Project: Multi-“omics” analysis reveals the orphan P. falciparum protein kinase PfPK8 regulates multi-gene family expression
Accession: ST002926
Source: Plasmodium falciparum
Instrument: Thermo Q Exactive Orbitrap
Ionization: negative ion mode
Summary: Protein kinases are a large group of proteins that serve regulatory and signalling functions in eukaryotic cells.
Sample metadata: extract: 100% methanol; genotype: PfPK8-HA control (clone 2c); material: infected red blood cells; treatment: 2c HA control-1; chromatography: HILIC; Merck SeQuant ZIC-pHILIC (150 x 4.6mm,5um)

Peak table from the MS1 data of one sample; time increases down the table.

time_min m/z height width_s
10.13 547.733 1.3e5 17
10.13 515.329 1.2e5 6
10.15 395.112 1.1e5 6
10.15 136.040 9.3e4 16
10.16 370.234 1.2e5 6
10.16 275.047 7.0e4 20
10.18 136.029 1.2e5 11
10.18 241.091 6.2e4 10
10.18 193.064 5.5e4 5
10.21 364.820 1.2e5 6
10.22 112.994 1.6e5 16
10.25 126.020 1.7e5 16
10.25 237.187 1.6e5 19
10.28 475.118 2.4e5 4
10.28 91.040 1.5e5 9
10.32 144.030 3.9e5 24
10.32 399.251 1.4e5 9
10.33 112.982 1.7e5 16
10.38 954.388 9.5e4 9
10.39 475.164 3.6e5 5
10.41 1189.989 2.4e5 17
10.41 215.104 1.9e5 16
10.42 93.973 3.5e5 11
10.44 237.144 3.3e5 10
10.44 236.995 2.8e5 9
10.44 241.091 2.5e5 17
10.48 475.282 3.3e5 12
10.51 93.973 4.1e5 7
10.53 136.007 3.3e5 12
10.53 118.799 1.1e5 20
10.54 112.990 1.7e5 8
10.56 475.262 3.3e5 3
10.58 106.981 9.3e4 11
10.59 93.973 3.7e5 7
10.59 441.167 2.5e5 22
10.62 237.145 3.4e5 6
10.65 238.120 3.2e5 5
10.65 417.199 1.5e5 11
10.65 281.249 1.4e5 56
10.68 691.432 2.3e5 19
10.68 473.208 1.4e5 16
10.68 1192.488 1.0e5 5
10.70 463.260 1.1e5 6
10.70 373.173 8.3e4 6
10.71 112.995 1.6e5 12
10.71 105.936 8.9e4 75
10.71 185.082 8.1e4 4
10.73 395.124 8.9e4 5
10.73 238.070 8.5e4 4
10.73 495.250 6.7e4 10
10.74 711.307 7.1e4 5
10.74 751.243 5.8e4 5
10.74 337.016 5.6e4 6
10.76 735.271 3.3e5 10
10.76 973.369 6.9e4 3
10.76 608.336 6.6e4 10
10.76 261.069 5.5e4 9
10.78 448.180 3.2e5 11
10.78 513.146 2.3e5 12
10.78 623.334 2.1e5 12
10.78 743.272 1.3e5 7
10.78 513.209 1.1e5 10
10.78 119.050 7.7e4 34
10.78 563.214 5.5e4 7
10.79 471.177 3.1e5 12
10.79 497.227 2.4e5 11
10.79 609.318 1.3e5 15
10.79 101.061 1.2e5 113
10.79 419.171 1.1e5 10
10.79 143.072 8.2e4 84
10.79 335.069 8.1e4 7
10.79 519.154 7.9e4 7
10.79 112.996 6.9e4 7
10.79 757.253 6.6e4 4
10.79 637.350 6.3e4 15
10.79 676.335 5.5e4 12
10.79 101.736 5.1e4 11
10.79 570.245 5.1e4 7
10.81 143.083 2.0e5 85
10.81 275.048 1.8e5 12
10.81 554.251 1.0e5 11
10.81 279.233 1.0e5 102
10.81 512.203 8.1e4 8
10.81 91.022 5.4e4 91
10.81 479.255 5.3e4 9
10.81 211.145 5.3e4 91
10.81 692.431 5.2e4 13
10.81 185.155 5.2e4 9
10.82 505.173 4.8e5 8
10.82 113.036 1.4e5 15
10.82 219.176 8.8e4 115
10.82 659.266 6.0e4 5
10.82 103.999 5.8e4 33
10.82 293.115 5.6e4 11
10.82 117.056 5.1e4 94
10.84 620.272 3.9e5 13
10.84 527.154 1.1e5 8
10.84 658.265 8.4e4 8
10.84 299.066 8.4e4 17
10.84 607.350 6.1e4 17
10.84 99.045 5.8e4 89
10.84 214.833 5.5e4 73
10.85 274.105 8.8e4 13
10.85 400.254 5.3e4 46
10.87 330.167 8.8e4 13
10.87 351.056 5.2e4 10
10.89 316.152 3.9e5 16
10.89 420.164 1.6e5 15
10.89 226.165 1.3e5 82
10.89 279.099 9.8e4 15
10.90 130.098 1.9e5 7
10.90 112.994 1.5e5 17
10.90 130.079 1.4e5 4
10.90 289.056 1.0e5 12
10.92 642.254 6.0e4 12
10.92 544.289 5.4e4 13
10.95 190.583 1.2e5 15
10.95 130.102 8.6e4 12
10.95 835.535 7.8e4 63
10.96 438.236 3.8e5 19
10.96 112.977 1.7e5 13
10.96 794.556 6.5e4 47
10.98 89.024 3.7e5 5
10.98 404.156 2.2e5 17
10.98 187.098 1.6e5 34
11.00 717.529 1.5e5 88
11.00 219.099 1.4e5 30
11.00 426.137 6.1e4 19
11.01 103.015 9.1e4 89
11.03 159.078 1.8e5 14
11.03 214.145 5.8e4 80
11.06 820.571 6.4e4 73
11.09 361.136 5.7e4 16
11.11 437.168 4.3e5 18
11.11 227.104 1.3e5 18
11.11 152.996 9.4e4 19
11.11 459.150 5.0e4 14
11.13 267.096 5.6e4 21
11.13 269.249 5.5e4 83
11.14 245.114 4.2e5 21
11.16 144.976 1.1e5 82
11.16 193.072 8.7e4 90
11.16 112.979 7.5e4 6
11.18 160.950 7.9e4 78
11.19 116.960 1.2e5 81
11.23 296.137 2.8e5 17
11.23 423.152 1.3e5 17
11.23 165.570 9.3e4 16
11.23 293.115 6.3e4 18
11.24 784.151 3.0e5 16
11.24 189.088 2.7e5 18
11.24 213.161 1.7e5 81
11.24 354.129 1.1e5 20
11.24 745.559 1.1e5 137
11.24 178.072 5.6e4 16
11.26 741.498 2.3e5 72
11.26 130.075 8.8e4 8
11.26 168.050 6.8e4 76
11.27 452.333 4.7e5 77
11.27 399.250 2.1e5 77
11.27 130.098 2.0e5 5
11.27 250.037 5.7e4 27
11.31 227.140 5.1e4 81
11.32 112.979 1.0e5 5
11.34 241.156 2.3e5 80
11.34 513.211 2.1e5 16
11.34 130.078 1.4e5 11
11.36 120.046 5.2e4 68
11.37 242.078 8.3e4 20
11.37 396.185 5.7e4 32
11.39 112.977 2.0e5 8
11.39 112.996 1.2e5 10
11.39 269.076 7.7e4 19
11.39 215.094 6.9e4 20
11.39 251.065 5.9e4 20
11.39 516.332 5.3e4 67
11.40 207.075 1.3e5 19
11.40 299.087 8.1e4 23
11.40 672.337 6.2e4 16
11.40 112.972 6.0e4 16
11.40 397.221 5.8e4 13
11.44 417.163 7.1e4 15
11.47 369.251 1.1e5 81
11.49 171.078 1.4e5 22
11.50 260.089 4.5e5 16
11.50 426.192 5.6e4 17
11.52 667.440 7.3e4 16
11.55 204.086 4.1e5 15
11.55 353.158 3.0e5 15
11.55 185.112 1.1e5 69
11.55 653.331 1.0e5 22
11.55 893.609 7.8e4 18
11.55 407.172 6.1e4 10
11.55 467.324 5.7e4 73
11.55 153.092 5.1e4 61
11.57 112.977 1.6e5 21
11.57 241.039 1.0e5 15
11.57 105.019 8.6e4 29
11.57 229.156 7.0e4 79
11.57 441.176 6.0e4 11
11.60 225.065 4.5e5 16
11.60 89.024 3.3e5 27
11.60 534.197 1.3e5 14
11.60 414.171 1.3e5 17
11.60 429.155 8.5e4 10
11.60 116.929 7.7e4 82
11.62 444.210 1.2e5 16
11.65 127.897 6.4e4 90
11.65 562.119 5.5e4 15
11.67 175.073 4.7e5 20
11.67 177.041 2.3e5 31
11.67 112.996 1.1e5 28
11.68 265.057 8.0e4 18
11.77 181.072 3.6e5 76
11.77 122.968 1.0e5 66
11.77 446.201 9.7e4 13
11.77 389.168 9.1e4 18
11.78 184.968 5.9e4 40
11.78 216.099 5.2e4 17
11.80 892.407 2.8e5 14
11.80 296.797 1.5e5 15
11.82 445.700 1.8e5 15
11.82 152.019 9.1e4 55
11.82 617.355 7.9e4 47
11.83 699.480 5.4e4 29
11.85 121.030 2.8e5 119
11.85 264.061 1.1e5 12
11.85 206.047 9.5e4 68
11.85 167.058 8.3e4 79
11.85 243.063 7.0e4 13
11.85 855.365 5.7e4 15
11.87 100.986 2.9e5 81
11.87 253.087 2.0e5 20
11.87 110.036 1.4e5 15
11.88 718.306 1.3e5 16
11.88 173.082 9.7e4 20
11.88 246.109 6.5e4 20
11.91 473.311 5.7e4 62
11.93 233.066 9.1e4 17
11.93 247.081 7.5e4 13
11.95 378.098 2.4e5 17
11.95 112.978 1.5e5 17
11.95 337.105 1.4e5 15
11.95 166.023 1.3e5 87
11.97 287.052 4.4e5 15
11.97 96.970 3.5e5 21
12.02 378.134 7.1e4 15
12.04 347.121 6.5e4 16
12.05 359.157 1.9e5 19
12.07 197.808 5.3e5 4
12.07 195.811 4.2e5 4
12.07 89.024 3.0e5 9
12.07 199.805 2.3e5 5
12.12 224.013 5.3e4 9
12.14 251.115 4.5e5 16
12.14 169.834 7.7e4 21
12.15 403.556 1.7e5 13
12.15 254.698 8.0e4 10
12.17 808.119 2.6e5 13
12.19 112.975 1.0e5 11
12.21 92.928 3.2e5 7
12.21 167.837 7.7e4 15
12.22 94.925 3.4e5 7
12.22 531.255 1.4e5 17
12.24 245.114 4.1e5 17
12.24 112.994 1.8e5 6
12.24 504.211 1.2e5 16
12.25 757.424 1.7e5 15
12.27 303.933 9.3e4 14
12.27 201.077 6.8e4 16
12.29 290.088 2.3e5 18
12.29 160.842 1.9e5 6
12.29 386.238 1.7e5 159
12.29 216.099 1.6e5 13
12.29 244.119 1.0e5 49
12.29 142.917 8.8e4 26
12.29 133.015 5.3e4 15
12.29 260.998 5.1e4 6
12.31 186.019 4.0e5 15
12.31 241.095 1.9e5 19
12.31 112.992 1.7e5 11
12.31 188.016 1.7e5 13
12.31 301.936 9.9e4 13
12.31 140.919 8.5e4 20
12.31 243.135 7.5e4 23
12.32 112.977 2.3e5 15
12.32 256.060 1.5e5 21
12.32 112.996 1.3e5 4
12.32 405.109 9.2e4 10
12.32 98.959 8.8e4 12
12.32 223.992 5.6e4 12
12.34 128.072 4.6e5 14
12.34 642.348 5.8e4 10
12.35 94.925 4.4e5 9
12.35 389.168 3.5e5 16
12.35 211.002 1.4e5 15
12.35 503.301 1.1e5 32
12.35 218.052 1.0e5 40
12.35 177.041 7.2e4 21
12.35 475.307 6.6e4 15
12.35 258.056 5.9e4 16
12.35 330.156 5.4e4 9
12.37 197.808 4.9e5 4
12.37 195.811 3.7e5 4
12.37 96.976 3.5e5 4
12.37 299.136 2.6e5 15
12.37 199.805 2.2e5 5
12.37 96.964 2.2e5 7
12.37 258.135 1.5e5 52
12.37 436.230 7.7e4 19
12.37 483.319 6.4e4 19
12.37 487.381 5.9e4 12
12.39 276.109 1.3e5 13
12.40 400.130 7.6e4 10
12.40 519.296 5.6e4 21
12.40 166.046 5.3e4 11
12.40 362.136 5.3e4 16
12.40 120.046 5.2e4 14
12.40 836.541 5.1e4 44
12.42 329.153 2.2e5 42
12.42 164.048 1.8e5 11
12.42 161.046 1.5e5 18
12.42 335.113 1.4e5 13
12.42 422.215 1.1e5 26
12.42 221.994 7.5e4 12
12.42 356.219 7.4e4 16
12.42 312.086 7.0e4 13
12.42 652.138 7.0e4 14
12.42 729.470 6.8e4 10
12.42 160.062 6.0e4 10
12.42 337.110 5.3e4 12
12.43 303.084 2.3e5 17
12.43 112.975 2.2e5 7
12.43 303.002 1.4e5 12
12.43 298.116 1.1e5 15
12.43 138.875 1.1e5 22
12.43 491.308 7.9e4 38
12.43 651.143 6.8e4 17
12.43 399.188 5.8e4 10
12.43 344.040 5.6e4 14
12.45 112.994 3.7e5 8
12.45 96.976 3.3e5 6
12.45 426.163 2.3e5 13
12.45 96.980 9.7e4 14
12.45 331.150 7.5e4 25
12.45 632.251 6.7e4 9
12.45 141.031 5.6e4 13
12.45 294.159 5.6e4 12
12.47 253.087 3.7e5 15
12.47 311.045 2.0e5 12
12.47 258.182 1.4e5 21
12.47 488.237 1.0e5 16
12.47 462.140 1.0e5 10
12.47 471.215 8.8e4 12
12.47 130.957 7.8e4 20
12.47 170.997 6.1e4 12
12.47 221.155 6.0e4 16
12.47 209.060 5.7e4 8
12.47 291.122 5.7e4 25
12.47 278.116 5.2e4 10
12.47 686.117 5.0e4 8
12.48 261.138 4.8e5 50
12.48 171.078 4.7e5 12
12.48 219.045 4.6e5 43
12.48 421.211 4.6e5 50
12.48 229.049 4.3e5 15
12.48 302.136 4.0e5 13
12.48 164.035 3.8e5 43
12.48 257.151 3.6e5 36
12.48 435.227 3.6e5 46
12.48 242.115 2.9e5 12
12.48 169.098 2.3e5 37
12.48 435.119 2.0e5 12
12.48 215.033 1.7e5 18
12.48 225.099 1.5e5 12
12.48 342.077 1.4e5 13
12.48 437.224 1.3e5 24
12.48 289.104 1.3e5 12
12.48 357.088 1.2e5 35
12.48 306.013 1.2e5 36
12.48 385.137 1.1e5 11
12.48 136.878 9.3e4 21
12.48 939.643 8.7e4 20
12.48 265.133 8.6e4 29
12.48 295.050 8.6e4 26
12.48 217.030 7.6e4 14
12.48 168.836 7.3e4 30
12.48 281.127 6.6e4 20
12.48 718.533 5.2e4 9
12.50 304.016 1.4e5 36
12.50 150.887 1.4e5 40
12.50 209.995 1.1e5 10
12.50 211.992 9.3e4 10
12.50 311.169 8.6e4 22
12.50 207.054 8.4e4 10
12.50 313.042 8.0e4 10
12.50 406.211 5.2e4 24
12.52 152.049 4.9e5 11
12.52 243.099 1.9e5 40
12.52 572.081 1.7e5 11
